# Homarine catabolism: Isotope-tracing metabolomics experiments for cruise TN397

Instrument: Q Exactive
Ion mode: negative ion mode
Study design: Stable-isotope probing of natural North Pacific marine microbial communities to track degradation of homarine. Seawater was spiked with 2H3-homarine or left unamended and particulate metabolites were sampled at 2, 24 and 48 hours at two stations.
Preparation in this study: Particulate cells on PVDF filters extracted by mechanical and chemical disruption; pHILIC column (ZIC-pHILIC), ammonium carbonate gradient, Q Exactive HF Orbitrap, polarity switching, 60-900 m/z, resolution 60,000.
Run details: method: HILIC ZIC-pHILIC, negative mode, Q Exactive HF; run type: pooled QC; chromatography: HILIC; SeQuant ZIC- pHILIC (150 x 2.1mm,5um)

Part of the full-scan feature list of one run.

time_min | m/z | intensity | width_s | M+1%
12.41 | 78.958 | 6.0e4 | 19 | -
12.41 | 187.024 | 5.5e4 | 11 | -
12.41 | 129.018 | 5.1e4 | 6 | -
12.42 | 154.011 | 6.4e4 | 16 | -
12.42 | 117.091 | 5.7e4 | 19 | -
12.44 | 172.010 | 7.5e4 | 8 | -
12.46 | 171.138 | 4.5e4 | 6 | -
12.49 | 429.125 | 6.8e4 | 6 | -
12.50 | 134.960 | 1.2e5 | 65 | -
12.52 | 159.029 | 7.1e4 | 37 | -
12.54 | 61.001 | 3.6e5 | 3 | -
12.57 | 158.072 | 3.9e4 | 14 | -
12.58 | 211.912 | 4.5e4 | 7 | -
12.60 | 131.035 | 4.2e5 | 11 | -
12.60 | 90.009 | 3.1e5 | 6 | -
12.60 | 122.035 | 3.0e5 | 14 | -
12.60 | 203.093 | 7.3e4 | 18 | -
12.60 | 137.046 | 6.3e4 | 14 | -
12.60 | 154.061 | 5.3e4 | 12 | -
12.60 | 179.057 | 4.7e4 | 34 | -
12.60 | 99.055 | 4.3e4 | 8 | -
12.60 | 176.082 | 4.0e4 | 27 | -
12.60 | 183.067 | 4.0e4 | 8 | -
12.61 | 174.067 | 6.5e4 | 37 | -
12.61 | 94.040 | 6.0e4 | 31 | -
12.61 | 228.089 | 5.6e4 | 8 | -
12.61 | 178.062 | 5.5e4 | 10 | -
12.61 | 77.968 | 5.3e4 | 16 | -
12.61 | 109.941 | 3.9e4 | 8 | -
12.63 | 61.017 | 4.3e5 | 10 | -
12.65 | 306.050 | 6.4e4 | 12 | -
12.65 | 80.011 | 4.5e4 | 23 | -
12.65 | 117.045 | 4.1e4 | 14 | -
12.65 | 215.010 | 3.9e4 | 8 | -
12.66 | 61.027 | 8.1e4 | 21 | -
12.66 | 174.040 | 4.4e4 | 13 | -
12.68 | 61.002 | 2.0e5 | 8 | -
12.68 | 134.981 | 4.8e4 | 10 | -
12.68 | 117.091 | 4.1e4 | 8 | -
12.69 | 113.023 | 5.0e4 | 20 | -
12.71 | 116.927 | 2.7e5 | 77 | -
12.71 | 134.046 | 5.6e4 | 25 | -
12.72 | 193.072 | 8.9e4 | 14 | -
12.72 | 199.170 | 4.0e4 | 10 | -
12.74 | 165.019 | 1.5e5 | 14 | -
12.75 | 132.983 | 1.3e5 | 23 | -
12.75 | 100.003 | 6.8e4 | 136 | -
12.75 | 169.097 | 4.5e4 | 24 | -
12.77 | 129.018 | 1.1e5 | 15 | -
12.77 | 196.062 | 4.2e4 | 20 | -
12.78 | 152.970 | 3.9e4 | 31 | -
12.82 | 316.046 | 4.4e4 | 6 | -
12.83 | 171.006 | 3.6e5 | 16 | -
12.83 | 171.138 | 5.0e4 | 31 | -
12.85 | 76.987 | 2.6e5 | 4 | -
12.85 | 137.046 | 7.3e4 | 7 | -
12.85 | 162.078 | 7.0e4 | 68 | -
12.85 | 158.071 | 6.1e4 | 10 | -
12.85 | 103.039 | 5.8e4 | 31 | -
12.85 | 156.056 | 5.1e4 | 30 | -
12.85 | 122.071 | 4.0e4 | 16 | -
12.85 | 115.003 | 4.0e4 | 11 | -
12.86 | 73.028 | 3.0e5 | 52 | -
12.89 | 61.027 | 8.4e4 | 25 | -
12.91 | 228.070 | 5.4e4 | 21 | -
12.92 | 99.008 | 7.1e4 | 21 | -
12.94 | 61.002 | 3.0e5 | 4 | -
12.94 | 275.125 | 1.1e5 | 11 | -
12.94 | 606.075 | 4.8e4 | 10 | -
13.00 | 95.979 | 3.0e5 | 77 | -
13.00 | 167.997 | 1.5e5 | 12 | -
13.00 | 341.109 | 1.0e5 | 14 | -
13.00 | 68.024 | 6.0e4 | 19 | -
13.00 | 148.062 | 5.0e4 | 7 | -
13.00 | 200.057 | 4.9e4 | 8 | -
13.00 | 112.985 | 4.6e4 | 7 | -
13.02 | 122.035 | 3.7e5 | 19 | -
13.02 | 101.023 | 2.8e5 | 11 | -
13.02 | 323.029 | 1.1e5 | 13 | -
13.02 | 214.081 | 1.1e5 | 59 | -
13.02 | 115.014 | 7.0e4 | 24 | -
13.02 | 116.034 | 5.5e4 | 47 | -
13.02 | 93.019 | 5.5e4 | 9 | -
13.02 | 115.003 | 4.4e4 | 5 | -
13.03 | 167.057 | 4.9e4 | 34 | -
13.03 | 99.044 | 4.1e4 | 6 | -
13.05 | 72.008 | 8.8e4 | 22 | -
13.05 | 199.170 | 4.6e4 | 6 | -
13.06 | 176.046 | 4.6e4 | 8 | -
13.06 | 125.071 | 4.0e4 | 24 | -
13.08 | 61.004 | 7.9e4 | 5 | -
13.08 | 276.989 | 5.6e4 | 8 | -
13.08 | 115.050 | 4.0e4 | 42 | -
13.09 | 122.035 | 3.6e5 | 9 | -
13.09 | 61.036 | 1.2e5 | 33 | -
13.09 | 191.093 | 7.3e4 | 16 | -
13.09 | 228.089 | 6.3e4 | 28 | -
13.11 | 150.030 | 7.8e4 | 14 | -
13.11 | 225.089 | 7.2e4 | 40 | -
13.11 | 205.073 | 6.7e4 | 47 | -
13.11 | 157.011 | 4.9e4 | 45 | -
13.11 | 143.035 | 4.8e4 | 6 | -
13.11 | 155.035 | 4.2e4 | 12 | -
13.14 | 177.040 | 4.0e5 | 13 | -
13.14 | 415.146 | 1.0e5 | 14 | -
13.14 | 159.029 | 9.5e4 | 9 | -
13.16 | 206.952 | 5.2e4 | 10 | -
13.16 | 93.045 | 4.7e4 | 16 | -
13.17 | 91.039 | 6.1e4 | 56 | -
13.20 | 196.062 | 4.7e4 | 7 | -
13.20 | 165.041 | 4.5e4 | 19 | -
13.22 | 211.912 | 5.2e4 | 8 | -
13.23 | 115.006 | 4.9e4 | 36 | -
13.25 | 94.004 | 7.5e4 | 16 | -
13.26 | 171.138 | 4.4e4 | 61 | -
13.28 | 115.029 | 5.0e4 | 27 | -
13.30 | 156.056 | 6.0e4 | 24 | -
13.30 | 158.071 | 4.9e4 | 47 | -
13.30 | 99.008 | 4.6e4 | 15 | -
13.31 | 92.049 | 1.5e5 | 157 | -
13.31 | 61.027 | 9.0e4 | 8 | -
13.31 | 117.045 | 5.1e4 | 52 | -
13.33 | 333.060 | 5.9e4 | 9 | -
13.34 | 228.070 | 5.2e4 | 13 | -
13.34 | 135.019 | 4.1e4 | 8 | -
13.34 | 200.057 | 4.0e4 | 19 | -
13.36 | 96.019 | 4.9e4 | 16 | -
13.38 | 76.987 | 2.5e5 | 11 | -
13.38 | 89.023 | 1.9e5 | 36 | -
13.38 | 115.002 | 8.4e4 | 5 | -
13.38 | 113.023 | 6.9e4 | 13 | -
13.38 | 178.062 | 5.2e4 | 36 | -
13.38 | 97.003 | 4.9e4 | 12 | -
13.38 | 176.046 | 4.7e4 | 21 | -
13.39 | 61.001 | 4.0e5 | 8 | -
13.41 | 164.082 | 8.5e4 | 12 | -
13.41 | 117.020 | 6.3e4 | 15 | -
13.41 | 204.089 | 4.0e4 | 8 | -
13.42 | 93.020 | 4.4e4 | 8 | -
13.42 | 80.011 | 4.3e4 | 30 | -
13.44 | 132.983 | 1.6e5 | 36 | -
13.44 | 135.030 | 9.4e4 | 22 | -
13.44 | 181.014 | 4.2e4 | 10 | -
13.45 | 213.074 | 9.4e4 | 12 | -
13.45 | 148.062 | 6.0e4 | 47 | -
13.45 | 167.057 | 4.3e4 | 12 | -
13.47 | 61.036 | 9.3e4 | 21 | -
13.47 | 146.054 | 6.2e4 | 35 | -
13.47 | 196.062 | 5.4e4 | 18 | -
13.47 | 143.035 | 4.2e4 | 15 | -
13.50 | 97.040 | 2.8e5 | 168 | -
13.50 | 61.004 | 8.6e4 | 14 | -
13.50 | 228.089 | 5.5e4 | 19 | -
13.52 | 122.035 | 3.7e5 | 6 | -
13.52 | 151.050 | 5.1e4 | 57 | -
13.52 | 158.035 | 4.1e4 | 11 | -
13.53 | 214.934 | 4.9e4 | 9 | -
13.56 | 115.003 | 1.9e5 | 16 | -
13.56 | 61.036 | 7.7e4 | 24 | -
13.56 | 180.957 | 7.1e4 | 119 | -
13.59 | 122.035 | 2.3e5 | 4 | -
13.59 | 142.040 | 5.8e4 | 58 | -
13.59 | 228.070 | 5.5e4 | 10 | -
13.59 | 259.023 | 5.0e4 | 17 | -
13.62 | 61.001 | 4.5e5 | 9 | -
13.62 | 214.081 | 8.9e4 | 24 | -
13.62 | 180.077 | 4.0e4 | 30 | -
13.62 | 154.061 | 4.0e4 | 6 | -
13.64 | 115.006 | 5.4e4 | 26 | -
13.64 | 121.059 | 4.0e4 | 12 | -
13.66 | 95.024 | 3.9e5 | 86 | -
13.66 | 110.035 | 3.8e5 | 79 | -
13.66 | 110.043 | 1.2e5 | 6 | -
13.66 | 225.089 | 6.4e4 | 25 | -
13.66 | 200.057 | 4.5e4 | 21 | -
13.67 | 178.062 | 5.1e4 | 23 | -
13.69 | 61.004 | 5.6e4 | 16 | -
13.69 | 152.985 | 5.1e4 | 7 | -
13.70 | 167.057 | 4.0e4 | 15 | -
13.72 | 143.070 | 3.9e4 | 8 | -
13.73 | 92.959 | 6.6e4 | 87 | -
13.77 | 91.021 | 2.2e5 | 221 | -
13.77 | 100.003 | 6.3e4 | 28 | -
13.78 | 105.045 | 4.4e5 | 19 | -
13.78 | 122.035 | 4.2e5 | 29 | -
13.78 | 84.019 | 1.5e5 | 10 | -
13.78 | 140.046 | 1.1e5 | 8 | -
13.78 | 139.050 | 9.1e4 | 8 | -
13.78 | 151.062 | 6.0e4 | 89 | -
13.78 | 112.014 | 4.8e4 | 10 | -
13.78 | 103.039 | 4.1e4 | 8 | -
13.80 | 107.037 | 8.0e4 | 16 | -
13.80 | 214.079 | 6.2e4 | 8 | -
13.80 | 194.905 | 4.7e4 | 50 | -
13.81 | 126.030 | 4.8e4 | 78 | -
13.81 | 145.013 | 4.3e4 | 8 | -
13.83 | 289.033 | 1.3e5 | 19 | -
13.83 | 172.976 | 7.3e4 | 22 | -
13.83 | 99.008 | 4.2e4 | 22 | -
13.84 | 174.067 | 8.4e4 | 5 | -
13.84 | 204.089 | 4.8e4 | 17 | -
13.84 | 132.019 | 4.8e4 | 23 | -
13.86 | 156.942 | 9.0e4 | 93 | -
13.86 | 164.082 | 7.0e4 | 17 | -
13.86 | 191.057 | 5.6e4 | 10 | -
13.86 | 203.093 | 5.4e4 | 57 | -
13.86 | 228.089 | 4.7e4 | 11 | -
13.86 | 115.014 | 4.2e4 | 15 | -
13.86 | 199.062 | 4.0e4 | 9 | -
13.91 | 76.987 | 3.4e5 | 5 | -
13.91 | 159.030 | 4.2e4 | 21 | -
13.92 | 179.055 | 3.1e5 | 10 | -
13.94 | 158.072 | 4.4e4 | 18 | -
13.96 | 61.017 | 3.2e5 | 8 | -
13.96 | 241.012 | 7.2e4 | 9 | -
13.97 | 156.056 | 4.9e4 | 22 | -
13.97 | 80.011 | 4.7e4 | 34 | -
13.97 | 211.912 | 4.3e4 | 9 | -
13.99 | 133.984 | 6.4e4 | 8 | -
13.99 | 204.088 | 4.6e4 | 7 | -
14.00 | 132.029 | 5.7e4 | 11 | -
14.02 | 61.037 | 5.5e4 | 9 | -
14.02 | 115.050 | 4.5e4 | 33 | -
14.06 | 75.993 | 1.4e5 | 133 | -
14.06 | 140.965 | 1.2e5 | 91 | -
14.09 | 96.008 | 1.1e5 | 13 | -
14.11 | 122.071 | 4.3e4 | 10 | -
14.13 | 213.074 | 8.6e4 | 11 | -
14.13 | 61.005 | 8.2e4 | 11 | -
14.13 | 61.037 | 6.9e4 | 8 | -
14.13 | 154.061 | 4.6e4 | 21 | -
14.14 | 93.000 | 4.7e4 | 39 | -
14.14 | 135.970 | 4.3e4 | 12 | -
14.22 | 61.001 | 3.3e5 | 11 | -
14.23 | 206.952 | 8.0e4 | 34 | -
14.23 | 115.006 | 4.1e4 | 13 | -
14.25 | 100.984 | 1.5e5 | 22 | -
14.25 | 134.894 | 4.6e4 | 24 | -
14.27 | 132.983 | 2.4e5 | 64 | -
14.28 | 61.005 | 9.7e4 | 20 | -
14.30 | 204.089 | 5.7e4 | 13 | -
14.30 | 228.089 | 5.6e4 | 21 | -
14.30 | 119.035 | 5.1e4 | 7 | -
14.30 | 149.054 | 4.7e4 | 34 | -
14.31 | 200.986 | 8.0e4 | 9 | -
14.31 | 259.023 | 7.7e4 | 11 | -
14.31 | 193.073 | 5.5e4 | 15 | -
14.31 | 91.039 | 4.4e4 | 39 | -
14.33 | 141.001 | 9.3e4 | 24 | -
14.33 | 183.067 | 5.9e4 | 28 | -
14.33 | 188.954 | 5.8e4 | 18 | -
14.33 | 239.105 | 5.8e4 | 13 | -
14.33 | 154.061 | 5.2e4 | 16 | -
14.33 | 157.011 | 4.9e4 | 50 | -
14.33 | 143.035 | 4.1e4 | 11 | -
14.34 | 76.990 | 1.5e5 | 126 | -
14.34 | 61.036 | 1.1e5 | 35 | -
14.34 | 168.981 | 1.0e5 | 9 | -
14.34 | 210.059 | 9.3e4 | 20 | -
14.36 | 213.074 | 1.0e5 | 9 | -
14.36 | 214.933 | 4.9e4 | 49 | -
14.37 | 134.981 | 9.2e4 | 11 | -
14.37 | 150.959 | 4.7e4 | 16 | -
14.37 | 103.998 | 4.2e4 | 8 | -
14.39 | 148.961 | 2.0e5 | 85 | -
14.39 | 115.014 | 5.7e4 | 34 | -
14.40 | 223.046 | 9.5e4 | 12 | -
14.40 | 94.003 | 7.4e4 | 13 | -
14.40 | 179.057 | 4.7e4 | 4 | -
14.40 | 135.970 | 3.9e4 | 8 | -
14.42 | 204.089 | 6.2e4 | 7 | -
14.42 | 128.034 | 5.7e4 | 12 | -
14.42 | 112.014 | 5.2e4 | 20 | -
14.42 | 117.091 | 5.1e4 | 52 | -
14.44 | 122.035 | 3.6e5 | 22 | -
14.45 | 289.033 | 4.5e4 | 6 | -
14.47 | 96.959 | 3.3e5 | 7 | -
14.47 | 61.005 | 6.4e4 | 5 | -
14.48 | 212.236 | 4.5e4 | 7 | -
14.48 | 115.050 | 4.2e4 | 12 | -
14.50 | 172.062 | 1.6e5 | 11 | -
14.50 | 187.062 | 1.3e5 | 19 | -
14.50 | 120.019 | 1.2e5 | 20 | -
14.50 | 117.020 | 9.6e4 | 6 | -
14.50 | 201.078 | 8.6e4 | 11 | -
14.50 | 151.062 | 7.6e4 | 9 | -
14.50 | 135.030 | 7.2e4 | 15 | -
14.50 | 115.029 | 7.1e4 | 6 | -
14.50 | 191.093 | 7.1e4 | 6 | -
14.50 | 178.062 | 7.1e4 | 24 | -
14.50 | 112.039 | 7.0e4 | 12 | -
14.50 | 188.057 | 6.4e4 | 29 | -
14.50 | 148.062 | 6.3e4 | 9 | -
14.50 | 147.030 | 5.9e4 | 22 | -
14.50 | 169.051 | 5.9e4 | 15 | -
14.50 | 79.029 | 5.8e4 | 27 | -
14.50 | 151.050 | 5.8e4 | 15 | -
14.50 | 94.040 | 5.6e4 | 24 | -
14.50 | 117.045 | 4.5e4 | 11 | -
14.51 | 122.035 | 4.5e5 | 10 | -
14.51 | 189.078 | 1.5e5 | 22 | -
14.51 | 142.040 | 6.8e4 | 25 | -
14.51 | 210.078 | 6.7e4 | 6 | -
14.51 | 174.078 | 5.7e4 | 6 | -
14.53 | 156.056 | 5.4e4 | 16 | -
14.53 | 85.003 | 4.2e4 | 12 | -
14.54 | 214.081 | 8.8e4 | 5 | -
14.54 | 93.045 | 6.7e4 | 6 | -
14.56 | 158.007 | 3.0e5 | 221 | -
14.56 | 97.972 | 6.9e4 | 4 | -
14.59 | 65.997 | 3.9e5 | 7 | -
14.59 | 99.019 | 3.6e5 | 33 | -
14.61 | 171.067 | 3.8e5 | 11 | -
14.61 | 118.941 | 3.7e5 | 6 | -
14.61 | 93.008 | 3.3e5 | 11 | -
14.62 | 96.711 | 4.4e5 | 14 | -
14.65 | 61.115 | 4.6e5 | 10 | -
14.65 | 191.013 | 4.0e5 | 13 | -
14.67 | 107.024 | 3.8e5 | 10 | -
14.68 | 294.891 | 4.4e5 | 9 | -
14.68 | 93.033 | 3.9e5 | 40 | -
14.70 | 124.954 | 4.1e5 | 8 | -
14.70 | 198.918 | 2.8e5 | 6 | -
14.74 | 186.078 | 3.4e5 | 8 | -
14.74 | 232.874 | 3.4e5 | 6 | -
14.78 | 101.060 | 2.9e5 | 13 | -
14.79 | 88.003 | 4.2e5 | 26 | -
14.79 | 96.888 | 3.8e5 | 9 | -
14.81 | 316.861 | 4.0e5 | 21 | -
14.82 | 121.051 | 4.5e5 | 8 | -
14.82 | 124.051 | 4.3e5 | 25 | -
14.82 | 73.028 | 3.0e5 | 35 | -
14.84 | 95.024 | 4.3e5 | 10 | -
14.84 | 171.067 | 4.3e5 | 9 | -
14.84 | 249.977 | 3.7e5 | 23 | -
14.85 | 74.024 | 4.6e5 | 31 | -
14.85 | 108.019 | 4.4e5 | 7 | -
14.85 | 99.019 | 3.2e5 | 9 | -
14.87 | 121.028 | 3.6e5 | 10 | -
14.88 | 117.018 | 2.3e5 | 11 | -
14.88 | 95.951 | 2.1e5 | 5 | -
14.90 | 87.008 | 2.7e5 | 12 | -
14.91 | 314.875 | 2.3e5 | 8 | -
14.93 | 91.021 | 2.9e5 | 15 | -
14.93 | 76.969 | 2.5e5 | 12 | -
14.93 | 232.874 | 1.9e5 | 12 | -
14.93 | 138.937 | 1.4e5 | 13 | -
14.96 | 255.233 | 1.6e5 | 36 | -
14.98 | 61.027 | 2.0e5 | 8 | -
14.98 | 92.049 | 1.7e5 | 69 | -
14.99 | 96.977 | 4.1e5 | 9 | -
14.99 | 137.940 | 2.0e5 | 10 | -
15.01 | 95.979 | 1.5e5 | 207 | -
15.01 | 128.034 | 1.5e5 | 8 | -
15.01 | 254.894 | 1.2e5 | 8 | -
15.04 | 249.970 | 1.2e5 | 9 | -
15.06 | 105.045 | 8.5e4 | 7 | -
15.08 | 96.942 | 1.6e5 | 6 | -
15.08 | 99.019 | 1.4e5 | 32 | -
15.11 | 91.021 | 2.3e5 | 575 | -
15.15 | 97.009 | 6.4e4 | 10 | -
15.20 | 184.976 | 1.7e5 | 10 | -
15.22 | 124.051 | 8.7e4 | 11 | -
15.23 | 136.051 | 6.7e4 | 12 | -
15.23 | 111.008 | 5.9e4 | 8 | -
15.23 | 199.170 | 4.2e4 | 6 | -
15.25 | 120.056 | 1.0e5 | 11 | -
15.25 | 90.009 | 7.3e4 | 10 | -
15.25 | 130.040 | 6.9e4 | 13 | -
15.25 | 131.035 | 6.1e4 | 16 | -
15.25 | 133.051 | 5.8e4 | 17 | -
15.25 | 118.040 | 5.7e4 | 14 | -
15.25 | 133.013 | 5.4e4 | 33 | -
15.25 | 171.067 | 4.3e4 | 14 | -
15.27 | 191.019 | 2.8e5 | 17 | -
15.27 | 128.967 | 1.0e5 | 13 | -
15.27 | 112.014 | 5.8e4 | 24 | -
15.28 | 186.955 | 5.1e4 | 9 | -
15.28 | 94.029 | 4.1e4 | 10 | -
15.30 | 82.029 | 1.2e5 | 10 | -
15.30 | 110.035 | 8.2e4 | 16 | -
15.30 | 122.035 | 8.0e4 | 16 | -
15.30 | 107.024 | 7.0e4 | 16 | -
15.31 | 151.039 | 4.3e4 | 22 | -
15.36 | 61.017 | 3.3e5 | 19 | -
15.36 | 88.003 | 1.8e5 | 202 | -
15.38 | 96.909 | 5.2e4 | 13 | -
15.43 | 61.027 | 8.6e4 | 9 | -
15.46 | 166.054 | 1.7e5 | 91 | -
15.46 | 137.035 | 4.3e4 | 28 | -
15.48 | 189.040 | 5.3e4 | 10 | -
15.51 | 107.035 | 1.6e5 | 9 | -
15.51 | 148.961 | 8.9e4 | 13 | -
15.51 | 173.009 | 6.4e4 | 13 | -
15.51 | 121.051 | 4.5e4 | 15 | -
15.52 | 129.018 | 4.6e4 | 16 | -
15.56 | 61.001 | 2.6e5 | 7 | -
15.61 | 103.039 | 4.0e4 | 30 | -
15.66 | 210.908 | 6.2e4 | 66 | -
15.71 | 175.024 | 3.1e5 | 11 | 9
